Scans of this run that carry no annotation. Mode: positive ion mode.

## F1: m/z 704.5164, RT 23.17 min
595.470|0.042
577.512|0.088
576.507|0.390
575.504|1.000
574.492|0.155
573.489|0.347
313.273|0.046
239.237|0.055
169.027|0.066
134.982|0.103
123.118|0.040
109.101|0.046
97.101|0.030
95.086|0.084
85.101|0.032
81.070|0.052
71.086|0.036
57.070|0.040

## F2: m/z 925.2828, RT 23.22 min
925.271|0.300
445.121|0.320
431.089|0.112
430.089|0.235
429.090|0.454
373.101|0.174
372.102|0.219
371.102|0.783
359.030|0.184
357.069|0.190
356.070|0.299
355.070|1.000
341.019|0.164
299.060|0.155
297.083|0.119
281.052|0.146
223.065|0.190
73.047|0.151

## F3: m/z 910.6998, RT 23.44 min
470.333|0.062
469.329|1.000
448.350|0.080
447.347|0.244
329.173|0.027
307.191|0.032
167.034|0.146
150.027|0.029
149.023|0.304
141.164|0.079
85.101|0.026
71.085|0.022

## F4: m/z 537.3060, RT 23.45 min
471.335|0.080
470.332|0.331
469.330|1.000
329.172|0.084
189.016|0.073
90.977|0.094

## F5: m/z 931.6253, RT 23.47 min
488.308|0.033
487.304|0.114
486.307|0.349
485.305|1.000
469.330|0.041

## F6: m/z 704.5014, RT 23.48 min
595.472|0.037
577.513|0.095
576.508|0.449
575.505|1.000
574.492|0.166
573.490|0.356
469.332|0.040
313.275|0.036
239.237|0.047
169.026|0.045
134.982|0.053
109.101|0.053
97.101|0.044
95.086|0.086
83.086|0.038
81.070|0.069
71.085|0.062
57.070|0.046

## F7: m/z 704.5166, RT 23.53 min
595.472|0.036
577.509|0.087
576.507|0.406
575.503|1.000
574.491|0.141
573.487|0.309
469.329|0.049
263.237|0.040
169.026|0.050
134.982|0.074
123.117|0.037
121.101|0.033
109.101|0.068
97.102|0.031
95.086|0.110
81.070|0.051
71.086|0.056
67.054|0.039

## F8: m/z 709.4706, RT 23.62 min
709.478|1.000
707.460|0.306
599.503|0.088
598.493|0.104
597.489|0.221
595.470|0.050
577.520|0.075
576.506|0.077
575.502|0.130
573.489|0.058
134.982|0.607
95.085|0.058

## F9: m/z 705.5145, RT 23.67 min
597.484|0.047
595.468|0.037
577.506|0.088
576.507|0.406
575.503|1.000
574.493|0.131
573.488|0.147
469.328|0.027
263.236|0.027
239.240|0.031
169.027|0.036
134.982|0.144
123.117|0.040
109.101|0.038
95.086|0.078
85.102|0.030
83.086|0.027
57.070|0.040

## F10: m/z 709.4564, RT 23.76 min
707.461|0.350
599.504|0.110
598.490|0.109
597.486|0.308
595.476|0.085
577.509|0.112
576.511|0.121
575.501|0.242
573.493|0.070
134.982|1.000
95.086|0.091

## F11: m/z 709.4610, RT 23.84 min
707.466|0.501
601.520|0.082
599.500|0.122
598.490|0.145
597.489|0.305
595.468|0.114
577.512|0.157
576.506|0.128
575.505|0.280
573.492|0.080
134.983|1.000
95.085|0.111

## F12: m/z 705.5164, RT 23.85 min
597.489|0.056
595.472|0.031
577.512|0.084
576.508|0.340
575.503|1.000
574.493|0.131
573.490|0.119
239.240|0.031
169.027|0.064
134.982|0.169
123.117|0.036
109.102|0.047
97.101|0.034
95.086|0.072
85.102|0.030
81.070|0.047
71.086|0.059
67.055|0.037

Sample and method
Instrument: impact II
This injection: material: standard mixture of 134 endogenous metabolites; method: reversed-phase, positive mode; run type: standard; dose: Low concentration
Data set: MetaboLights MTBLS1572 - GNPS Comparison of Full-Scan, Data-Dependent, and Data-Independent Acquisition Modes in Liquid Chromatography-Mass Spectrometry Based Untargeted Metabolomics.
Tags: GNPS Metabolomics MetaboLights
